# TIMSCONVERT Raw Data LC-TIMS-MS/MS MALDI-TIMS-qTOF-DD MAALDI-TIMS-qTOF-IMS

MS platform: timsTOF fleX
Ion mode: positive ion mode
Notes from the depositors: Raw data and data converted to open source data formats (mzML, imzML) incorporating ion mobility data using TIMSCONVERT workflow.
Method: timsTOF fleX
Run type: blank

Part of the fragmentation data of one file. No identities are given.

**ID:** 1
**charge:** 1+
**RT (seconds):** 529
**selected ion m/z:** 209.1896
# peak_mz  Abundance
97.063  53
97.102  32
105.072  36
109.065  23
109.068  39
109.101  22
192.190  44
209.192  100

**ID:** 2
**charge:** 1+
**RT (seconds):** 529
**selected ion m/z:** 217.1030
# peak_mz  Abundance
110.918  21
112.077  26
115.057  23
130.056  23
172.136  25
173.079  22
217.105  26
217.107  100

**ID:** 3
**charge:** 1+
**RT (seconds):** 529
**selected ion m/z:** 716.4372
# peak_mz  Abundance
105.070  80
105.072  59
106.075  18
121.066  19
131.087  18
133.087  33
133.089  16
133.105  22
545.061  12
716.431  49
716.435  29
716.439  15
716.443  100
716.448  23

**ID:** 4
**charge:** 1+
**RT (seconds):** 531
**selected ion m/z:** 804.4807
# peak_mz  Abundance
105.069  40
105.070  93
105.072  100
106.071  30
131.087  27
133.087  53
133.089  23
147.082  48
147.084  25
149.100  20
804.477  52
804.482  44
804.486  88
804.491  66

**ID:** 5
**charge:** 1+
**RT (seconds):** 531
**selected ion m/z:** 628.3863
# peak_mz  Abundance
105.064  14
105.065  15
105.069  25
105.070  75
105.072  100
105.074  43
119.045  17
129.071  12
131.087  12
147.082  25
507.299  17
611.357  18
628.381  36
628.389  42

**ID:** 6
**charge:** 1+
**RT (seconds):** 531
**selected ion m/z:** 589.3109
# peak_mz  Abundance
111.043  13
141.055  15
179.112  21
194.141  26
284.867  24
437.249  12
507.057  15
513.082  11
524.018  11
589.304  44
589.307  20
589.311  32
589.315  100
589.319  64

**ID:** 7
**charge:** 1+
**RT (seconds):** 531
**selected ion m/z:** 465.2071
# peak_mz  Abundance
100.936  37
126.970  51
298.015  41
365.136  36
365.148  45
365.154  39
383.169  38
406.172  100
406.179  83
424.135  44
424.148  56
424.154  45
442.157  41
444.156  43

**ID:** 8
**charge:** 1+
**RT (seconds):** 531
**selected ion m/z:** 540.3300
# peak_mz  Abundance
105.070  42
105.072  100
105.074  32
105.075  16
121.068  14
133.091  11
419.241  15
420.248  11
445.035  11
523.309  38
540.323  11
540.331  16
540.334  31
540.338  13

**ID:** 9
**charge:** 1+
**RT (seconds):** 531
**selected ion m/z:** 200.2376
# peak_mz  Abundance
116.142  4
116.146  2
116.147  2
116.158  4
200.238  40
200.241  100

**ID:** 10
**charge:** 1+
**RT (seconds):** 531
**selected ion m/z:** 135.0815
# peak_mz  Abundance
105.070  31
107.053  22
107.069  16
107.087  18
115.053  47
115.057  100
116.061  17
117.072  33
118.075  13
120.058  20
135.082  56
135.085  15

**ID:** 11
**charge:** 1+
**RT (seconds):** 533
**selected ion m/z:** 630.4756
# peak_mz  Abundance
111.083  16
117.093  14
133.087  24
133.089  18
133.092  26
177.113  19
177.117  18
277.145  16
547.055  14
613.445  21
613.449  18
613.457  16
630.478  100
630.482  78

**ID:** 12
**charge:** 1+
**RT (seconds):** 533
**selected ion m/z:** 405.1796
# peak_mz  Abundance
97.065  24
111.118  38
117.074  9
196.107  30
211.079  18
324.190  4
340.288  17
387.148  27
387.170  100
388.169  35
405.179  95
405.186  34

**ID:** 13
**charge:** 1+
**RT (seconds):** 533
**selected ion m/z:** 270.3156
# peak_mz  Abundance
186.224  1
187.228  2
228.234  1
270.317  24
270.319  100

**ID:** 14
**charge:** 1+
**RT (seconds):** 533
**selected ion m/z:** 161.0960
# peak_mz  Abundance
105.048  27
105.067  41
105.074  46
115.057  34
115.068  32
117.071  26
121.069  29
131.051  63
131.053  35
133.103  43
133.109  34
146.076  25
161.094  44
161.098  100

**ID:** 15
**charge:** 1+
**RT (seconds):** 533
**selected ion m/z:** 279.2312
# peak_mz  Abundance
95.085  28
95.087  15
109.103  16
123.037  14
125.098  21
147.123  20
149.024  36
149.026  100
149.028  52
149.102  18
150.033  25
152.066  17
223.109  16
236.156  15

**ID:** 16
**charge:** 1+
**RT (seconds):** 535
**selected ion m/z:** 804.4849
# peak_mz  Abundance
105.070  100
105.072  51
105.074  49
106.075  10
121.066  10
121.068  30
131.087  11
133.085  33
133.091  12
225.134  11
804.482  33
804.486  16
804.491  40
804.495  38

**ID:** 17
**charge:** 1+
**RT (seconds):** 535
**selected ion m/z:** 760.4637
# peak_mz  Abundance
105.070  83
105.072  100
105.074  19
105.075  20
121.066  18
127.077  15
131.073  15
133.089  37
743.442  16
760.455  44
760.459  49
760.463  65
760.468  45
760.472  49

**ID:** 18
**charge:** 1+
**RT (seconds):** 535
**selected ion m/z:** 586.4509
# peak_mz  Abundance
99.118  43
133.089  42
221.140  36
349.299  28
505.052  25
529.072  26
539.409  49
546.054  26
551.381  34
564.231  30
569.422  59
569.434  73
586.453  100
586.457  84

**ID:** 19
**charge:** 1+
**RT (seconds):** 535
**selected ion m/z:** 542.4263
# peak_mz  Abundance
123.049  22
176.917  17
177.113  17
339.163  18
453.180  14
483.114  14
525.400  27
525.404  53
525.415  40
542.419  18
542.423  19
542.426  51
542.430  100
542.434  27

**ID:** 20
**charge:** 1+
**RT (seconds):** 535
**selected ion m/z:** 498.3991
# peak_mz  Abundance
133.085  35
177.117  18
221.137  28
283.176  16
327.205  18
481.369  17
481.372  50
481.376  100
481.379  48
481.383  18
482.382  29
482.385  26
498.398  44
498.405  41

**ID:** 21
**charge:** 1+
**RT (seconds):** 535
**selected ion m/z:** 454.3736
# peak_mz  Abundance
136.923  18
283.176  19
333.140  16
333.143  58
351.153  22
437.342  16
437.345  60
437.348  25
437.351  100
437.355  95
438.350  23
438.353  15
438.357  24
454.375  20

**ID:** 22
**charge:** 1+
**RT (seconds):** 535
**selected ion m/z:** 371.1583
# peak_mz  Abundance
101.060  80
107.053  68
129.058  81
209.068  59
327.202  100
327.205  18
329.200  40
345.208  37
369.394  21
371.161  71

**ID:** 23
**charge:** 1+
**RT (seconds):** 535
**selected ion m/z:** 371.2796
# peak_mz  Abundance
95.088  6
110.107  5
121.102  6
163.151  5
164.999  3
192.116  5
228.217  6
371.277  46
371.280  100
371.283  81

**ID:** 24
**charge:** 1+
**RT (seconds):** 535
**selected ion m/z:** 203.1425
# peak_mz  Abundance
106.074  22
117.072  22
118.926  22
129.072  20
142.076  23
142.079  22
146.078  23
155.086  38
155.088  22
155.090  24
173.085  23
189.012  32
203.143  23
203.145  100

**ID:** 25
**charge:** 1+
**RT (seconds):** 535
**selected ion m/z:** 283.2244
# peak_mz  Abundance
97.104  23
100.077  44
107.085  32
113.099  31
123.117  44
149.136  25
154.171  20
222.234  28
224.217  29
240.275  24
265.181  10
283.224  43
283.227  100

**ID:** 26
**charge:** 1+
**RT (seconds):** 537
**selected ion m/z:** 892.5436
# peak_mz  Abundance
105.069  59
105.070  48
105.072  83
105.074  28
133.087  29
133.089  100
133.091  43
135.093  28
147.082  26
892.534  33
892.539  35
892.544  29
892.548  86
892.553  68

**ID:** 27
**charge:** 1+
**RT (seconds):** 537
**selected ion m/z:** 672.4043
# peak_mz  Abundance
105.070  100
105.072  57
105.074  45
133.087  16
177.113  15
226.124  18
303.675  15
370.239  23
382.254  17
655.380  16
655.384  22
655.388  18
672.407  48
672.411  41

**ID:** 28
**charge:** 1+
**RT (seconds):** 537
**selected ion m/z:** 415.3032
# peak_mz  Abundance
95.087  21
97.102  29
121.104  18
136.923  53
137.059  23
333.143  68
333.146  58
333.148  22
333.151  35
351.150  30
415.300  38
415.303  58
415.306  44
415.309  100

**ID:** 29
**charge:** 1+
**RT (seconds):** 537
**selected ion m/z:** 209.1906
# peak_mz  Abundance
95.051  6
95.087  6
96.090  4
97.063  8
97.066  5
97.068  6
107.087  4
111.081  39
111.083  83
121.102  4
135.118  5
153.130  9
209.192  74
209.194  100

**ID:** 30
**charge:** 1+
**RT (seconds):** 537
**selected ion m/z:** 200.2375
# peak_mz  Abundance
116.142  3
116.146  6
116.147  2
200.238  100
200.241  48

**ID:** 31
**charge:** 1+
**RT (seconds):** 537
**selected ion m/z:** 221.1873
# peak_mz  Abundance
95.048  85
105.072  86
107.053  86
108.059  86
109.030  44
109.067  73
118.073  28
123.084  57
145.105  66
150.099  78
151.113  87
161.133  53
179.110  56
181.054  100

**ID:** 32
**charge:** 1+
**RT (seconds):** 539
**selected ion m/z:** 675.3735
# peak_mz  Abundance
344.228  14
345.235  15
349.175  18
349.178  29
349.181  22
349.183  100
349.186  60
350.173  7
350.182  14
350.185  26
350.197  8
351.180  11
367.195  10
367.202  11

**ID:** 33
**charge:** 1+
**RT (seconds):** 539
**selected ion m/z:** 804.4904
# peak_mz  Abundance
105.036  16
105.070  74
105.072  69
121.073  21
131.071  28
133.089  54
149.100  24
177.115  17
504.541  17
804.482  41
804.486  82
804.491  100
804.495  34
804.500  84

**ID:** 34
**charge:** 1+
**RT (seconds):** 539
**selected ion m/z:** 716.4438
# peak_mz  Abundance
105.072  100
133.087  27
133.089  53
147.084  47
214.109  26
237.157  29
284.169  36
354.242  30
598.983  26
699.419  26
716.435  59
716.439  77
716.443  50
716.448  45

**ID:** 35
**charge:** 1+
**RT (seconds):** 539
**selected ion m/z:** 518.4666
# peak_mz  Abundance
95.087  6
128.144  7
147.119  7
149.026  7
211.176  9
211.182  15
211.189  6
433.132  7
453.160  8
457.094  7
464.128  7
518.465  47
518.469  100
518.472  56

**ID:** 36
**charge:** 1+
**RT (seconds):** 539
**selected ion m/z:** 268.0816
# peak_mz  Abundance
95.051  4
102.036  4
108.005  20
109.012  5
122.008  28
128.053  5
136.024  21
165.975  7
165.979  22
167.996  4
194.011  100
195.011  9
213.970  5
268.084  15

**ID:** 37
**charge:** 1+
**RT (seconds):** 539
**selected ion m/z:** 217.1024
# peak_mz  Abundance
97.104  52
132.999  38
133.934  14
151.918  7
156.088  57
217.105  100

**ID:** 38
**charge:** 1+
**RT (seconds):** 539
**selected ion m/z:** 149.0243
# peak_mz  Abundance
121.026  13
121.029  10
121.034  16
122.033  19
122.038  9
149.024  100
149.026  76

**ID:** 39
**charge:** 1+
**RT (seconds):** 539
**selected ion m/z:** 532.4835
# peak_mz  Abundance
212.166  30
227.178  29
402.093  11
406.176  53
445.176  27
457.162  37
532.480  49
532.484  38
532.491  100

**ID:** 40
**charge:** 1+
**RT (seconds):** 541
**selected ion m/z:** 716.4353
# peak_mz  Abundance
105.070  27
105.072  62
105.074  43
131.073  16
133.089  30
155.074  15
165.092  18
187.070  17
404.276  16
699.423  20
716.431  34
716.435  100
716.439  33
716.443  32

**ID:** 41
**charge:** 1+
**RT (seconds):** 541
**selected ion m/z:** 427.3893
# peak_mz  Abundance
95.084  5
324.330  100
325.332  25
427.395  11

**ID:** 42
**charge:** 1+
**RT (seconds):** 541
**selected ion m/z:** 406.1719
# peak_mz  Abundance
105.072  37
155.017  24
167.051  19
175.097  16
258.218  14
270.197  14
387.164  16
387.167  100
387.170  27
387.173  24
387.179  16
389.156  17
390.158  20
390.245  14

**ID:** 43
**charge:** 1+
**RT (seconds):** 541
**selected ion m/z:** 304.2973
# peak_mz  Abundance
107.072  17
212.240  14
265.153  15
304.298  21
304.301  100

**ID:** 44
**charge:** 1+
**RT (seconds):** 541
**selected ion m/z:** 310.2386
# peak_mz  Abundance
107.049  39
107.051  100
107.053  18
108.052  6
108.054  9
149.059  8
149.061  19
149.063  7
150.066  7
181.086  20
181.088  26
181.091  43
237.150  8
237.153  7

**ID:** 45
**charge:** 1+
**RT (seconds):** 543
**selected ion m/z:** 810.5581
# peak_mz  Abundance
121.068  22
127.148  20
131.071  19
133.085  24
133.087  79
133.089  33
133.092  22
177.113  25
318.245  20
810.549  26
810.553  23
810.558  32
810.562  100
810.567  96

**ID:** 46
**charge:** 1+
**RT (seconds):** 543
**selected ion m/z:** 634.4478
# peak_mz  Abundance
97.102  18
107.048  16
119.049  15
119.050  24
133.089  42
291.240  17
585.095  14
594.055  16
617.428  17
617.432  28
634.444  36
634.448  49
634.452  77
634.456  100

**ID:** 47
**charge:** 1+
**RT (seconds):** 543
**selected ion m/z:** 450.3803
# peak_mz  Abundance
107.087  34
145.124  23
145.126  100
145.128  50
156.094  24
179.087  40
197.100  33
217.186  27
227.139  24
365.148  23
391.104  23
406.211  27
433.352  35
433.362  21

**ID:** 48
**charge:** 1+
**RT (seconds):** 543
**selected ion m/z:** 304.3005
# peak_mz  Abundance
212.236  2
213.240  5
256.269  9
304.303  100

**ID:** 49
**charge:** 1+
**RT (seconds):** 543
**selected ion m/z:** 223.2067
# peak_mz  Abundance
95.087  22
105.070  18
107.087  17
109.101  22
109.103  14
111.083  24
121.102  17
121.104  15
125.098  22
139.111  36
151.148  16
179.186  14
223.208  100
223.210  33

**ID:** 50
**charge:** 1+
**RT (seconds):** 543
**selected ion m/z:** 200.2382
# peak_mz  Abundance
116.144  4
116.146  9
116.147  2
116.154  1
200.238  59
200.241  100

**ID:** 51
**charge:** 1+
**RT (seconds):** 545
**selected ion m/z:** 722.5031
# peak_mz  Abundance
117.091  9
121.068  16
131.053  10
133.085  15
133.089  21
147.084  6
289.258  4
617.432  9
705.475  13
705.505  6
722.505  100

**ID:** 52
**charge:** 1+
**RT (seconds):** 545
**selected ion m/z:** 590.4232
# peak_mz  Abundance
121.068  9
293.244  6
379.288  7
447.252  8
573.396  11
573.400  31
573.404  15
573.408  13
573.412  6
574.400  10
590.420  19
590.424  32
590.428  60
590.432  100

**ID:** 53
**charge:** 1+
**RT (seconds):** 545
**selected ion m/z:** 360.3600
# peak_mz  Abundance
268.307  4
360.360  14
360.363  100

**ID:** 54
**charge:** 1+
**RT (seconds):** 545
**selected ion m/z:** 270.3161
# peak_mz  Abundance
100.115  2
103.134  2
186.222  1
186.224  5
186.228  1
270.317  38
270.319  100

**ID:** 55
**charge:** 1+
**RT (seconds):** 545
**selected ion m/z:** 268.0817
# peak_mz  Abundance
107.051  47
108.001  59
108.013  40
119.040  46
136.022  73
162.067  44
170.092  42
185.892  40
186.889  43
194.006  45
194.011  100
194.013  76
231.105  38
233.075  48

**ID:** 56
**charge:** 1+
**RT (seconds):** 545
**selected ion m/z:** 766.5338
# peak_mz  Abundance
110.037  14
133.085  14
133.087  13
133.089  20
147.082  13
149.096  13
342.001  17
545.423  12
655.177  13
766.524  20
766.528  49
766.533  100
766.537  34
766.542  59

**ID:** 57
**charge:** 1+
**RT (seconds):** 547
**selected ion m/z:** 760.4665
# peak_mz  Abundance
105.070  45
105.072  59
105.074  44
106.074  33
106.075  43
122.068  40
133.087  100
133.089  34
727.249  27
760.459  27
760.463  32
760.468  65
760.472  80
760.476  26

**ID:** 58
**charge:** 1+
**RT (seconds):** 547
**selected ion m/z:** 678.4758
# peak_mz  Abundance
120.052  15
121.064  14
121.068  28
131.089  14
134.093  18
135.083  18
147.082  25
177.113  17
661.450  17
661.454  21
662.458  14
678.477  100
678.482  40
678.486  50

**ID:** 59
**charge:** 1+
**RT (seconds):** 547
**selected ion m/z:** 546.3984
# peak_mz  Abundance
107.087  13
131.086  14
133.085  17
133.091  13
145.103  13
149.136  14
153.128  15
451.369  16
468.386  27
468.397  22
529.378  100
530.374  44
531.383  17
546.405  97

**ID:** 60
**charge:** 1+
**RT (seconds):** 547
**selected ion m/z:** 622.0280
# peak_mz  Abundance
195.126  9
356.238  6
492.310  6
538.712  7
563.589  1
622.023  27
622.031  100

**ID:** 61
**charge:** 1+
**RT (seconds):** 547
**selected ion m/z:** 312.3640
# peak_mz  Abundance
273.226  3
312.364  100
312.367  78

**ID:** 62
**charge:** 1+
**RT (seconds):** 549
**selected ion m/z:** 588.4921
# peak_mz  Abundance
110.059  37
110.062  28
111.121  17
126.056  15
164.129  19
192.109  14
500.082  14
506.115  15
549.057  14
570.483  15
570.490  19
588.491  16
588.494  15
588.498  100

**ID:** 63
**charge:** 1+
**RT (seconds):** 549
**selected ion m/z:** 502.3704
# peak_mz  Abundance
121.066  50
121.068  47
133.087  26
359.203  55
359.209  50
359.212  41
359.215  29
485.347  47
485.350  53
485.354  100
486.350  23
486.353  23
486.360  40
502.371  61

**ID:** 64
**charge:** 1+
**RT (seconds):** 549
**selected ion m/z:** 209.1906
# peak_mz  Abundance
95.088  20
97.065  18
97.068  11
98.072  25
107.087  34
109.103  70
111.081  58
111.083  21
119.088  31
128.117  28
153.060  4
209.189  36
209.192  100
209.194  68

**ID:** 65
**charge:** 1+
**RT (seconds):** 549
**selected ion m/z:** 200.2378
# peak_mz  Abundance
116.144  18
116.146  7
200.236  26
200.238  74
200.241  100

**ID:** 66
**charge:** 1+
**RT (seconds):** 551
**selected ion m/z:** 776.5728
# peak_mz  Abundance
117.093  14
131.073  13
133.081  23
133.087  46
133.092  11
134.090  12
177.117  23
591.365  22
677.161  9
699.423  12
759.557  9
776.567  61
776.576  100

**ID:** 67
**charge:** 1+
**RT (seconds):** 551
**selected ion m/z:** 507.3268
# peak_mz  Abundance
98.037  11
164.924  9
318.062  4
407.179  2
425.190  3
427.062  3
471.308  4
490.366  6
505.351  8
507.328  22
507.331  100

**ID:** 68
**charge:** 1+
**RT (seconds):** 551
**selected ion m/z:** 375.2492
# peak_mz  Abundance
95.088  24
103.030  22
109.034  31
146.026  26
178.008  29
271.162  25
295.198  21
303.235  26
311.075  32
335.171  25
335.197  23
357.148  25
375.252  45
375.255  100

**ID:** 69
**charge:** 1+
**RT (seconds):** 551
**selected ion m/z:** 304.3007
# peak_mz  Abundance
212.231  6
304.301  100
304.303  26

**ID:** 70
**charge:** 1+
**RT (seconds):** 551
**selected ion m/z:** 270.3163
# peak_mz  Abundance
102.128  1
270.317  100
270.319  43

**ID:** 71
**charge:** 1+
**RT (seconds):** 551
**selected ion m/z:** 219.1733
# peak_mz  Abundance
103.055  19
107.051  29
115.058  19
119.097  19
120.096  22
121.068  21
133.105  25
145.102  19
149.096  19
165.096  23
184.125  23
219.173  19
219.175  21
219.177  100

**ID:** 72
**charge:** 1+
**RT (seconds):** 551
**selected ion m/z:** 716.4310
# peak_mz  Abundance
101.061  28
105.070  61
105.072  100
105.075  37
121.064  33
133.087  58
368.232  52
403.000  54
497.975  33
638.946  40
700.410  32
716.431  49
716.435  29
716.439  29

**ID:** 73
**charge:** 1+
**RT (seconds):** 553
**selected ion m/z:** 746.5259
# peak_mz  Abundance
103.038  42
103.041  92
103.046  21
121.088  25
123.081  19
131.073  27
133.089  100
177.117  19
451.197  21
509.377  20
640.961  27
649.450  17
680.434  24
746.522  87

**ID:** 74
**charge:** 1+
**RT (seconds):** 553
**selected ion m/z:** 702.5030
# peak_mz  Abundance
103.041  64
131.071  14
133.087  25
134.090  14
135.093  15
449.142  15
517.289  21
605.417  31
605.428  100
606.432  39
606.448  16
613.019  15
685.381  14
702.503  94

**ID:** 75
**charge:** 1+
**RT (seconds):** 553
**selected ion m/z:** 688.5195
# peak_mz  Abundance
117.091  6
133.083  7
133.089  25
175.097  9
177.113  6
177.117  7
459.286  9
503.303  9
503.310  16
503.314  22
505.315  8
688.521  100
688.525  82
688.529  32

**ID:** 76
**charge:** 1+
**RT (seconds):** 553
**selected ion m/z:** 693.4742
# peak_mz  Abundance
371.164  3
372.895  17
373.161  10
403.251  19
609.467  5
691.530  6
693.476  100

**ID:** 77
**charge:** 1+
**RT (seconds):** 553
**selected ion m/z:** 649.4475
# peak_mz  Abundance
133.089  5
135.118  3
147.077  4
149.096  5
209.123  5
221.142  4
443.300  2
460.289  4
634.122  5
647.410  3
649.438  14
649.446  28
649.450  44
649.454  100

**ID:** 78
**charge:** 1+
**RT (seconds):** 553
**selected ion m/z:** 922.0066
# peak_mz  Abundance
671.522  36
841.545  10
922.011  100
922.016  39

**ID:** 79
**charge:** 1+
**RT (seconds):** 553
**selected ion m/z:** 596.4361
# peak_mz  Abundance
101.060  91
101.061  100
102.066  10
173.116  12
173.118  54
173.121  45
173.123  14
174.118  7
245.172  7
245.175  10
245.177  11
517.372  11
517.375  8
579.410  9

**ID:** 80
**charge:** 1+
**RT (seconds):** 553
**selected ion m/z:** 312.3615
# peak_mz  Abundance
312.361  64
312.364  100
312.367  77
312.372  18
312.378  14

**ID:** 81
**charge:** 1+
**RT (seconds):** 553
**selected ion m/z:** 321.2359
# peak_mz  Abundance
121.036  65
135.030  69
145.092  46
154.950  8
161.137  57
225.155  42
261.185  83
279.236  41
281.119  31
303.232  47
321.238  100

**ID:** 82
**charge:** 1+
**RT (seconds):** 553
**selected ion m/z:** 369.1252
# peak_mz  Abundance
141.072  5
153.072  6
153.074  7
168.058  4
251.049  4
327.079  17
327.082  100
328.089  6
369.121  4
369.127  12
369.130  5

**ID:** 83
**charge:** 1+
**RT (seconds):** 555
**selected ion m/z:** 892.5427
# peak_mz  Abundance
105.070  29
105.072  100
105.074  28
133.087  100
134.092  44
149.098  31
177.115  28
221.144  28
762.849  28
871.835  23
892.534  77
892.539  28
892.544  63
892.553  67

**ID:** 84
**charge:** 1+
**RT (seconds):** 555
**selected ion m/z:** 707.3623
# peak_mz  Abundance
147.071  23
176.117  24
257.249  17
563.514  17
627.407  13
627.474  21
628.480  13
635.117  15
670.274  13
670.376  13
707.357  100
707.361  60
707.365  35
707.370  29

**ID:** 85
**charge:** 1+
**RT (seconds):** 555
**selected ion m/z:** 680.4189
# peak_mz  Abundance
113.132  13
133.089  24
249.217  10
265.168  12
600.465  36
600.469  100
600.473  97
600.477  34
600.481  23
600.485  15
601.469  32
601.473  21
601.480  38
604.002  13

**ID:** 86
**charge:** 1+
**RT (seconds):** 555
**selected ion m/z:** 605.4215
# peak_mz  Abundance
99.044  6
121.068  8
163.080  8
179.114  6
185.080  4
418.261  8
524.075  5
563.045  6
563.255  4
603.451  4
603.470  6
605.421  45
605.424  67
605.428  100

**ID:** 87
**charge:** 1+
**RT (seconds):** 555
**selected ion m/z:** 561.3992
# peak_mz  Abundance
103.041  8
133.087  1
228.134  9
278.220  11
427.225  8
515.354  5
539.303  1
549.175  4
561.393  29
561.396  100
561.400  63
561.404  48
561.408  38

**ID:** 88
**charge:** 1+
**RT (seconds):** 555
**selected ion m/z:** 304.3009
# peak_mz  Abundance
212.238  11
212.240  5
285.243  5
304.301  48
304.303  100

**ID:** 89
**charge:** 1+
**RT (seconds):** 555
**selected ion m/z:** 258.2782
# peak_mz  Abundance
258.279  20
258.281  100
258.286  46

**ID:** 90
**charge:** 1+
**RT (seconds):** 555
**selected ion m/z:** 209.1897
# peak_mz  Abundance
97.068  31
103.076  41
111.079  100
111.086  49
153.130  31
191.182  14

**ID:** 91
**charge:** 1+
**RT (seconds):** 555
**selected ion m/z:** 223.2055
# peak_mz  Abundance
95.087  97
97.065  41
97.102  61
104.073  37
107.087  55
109.104  45
119.088  40
121.102  50
121.104  38
167.147  82
181.165  43
205.197  68
223.205  74
223.208  100
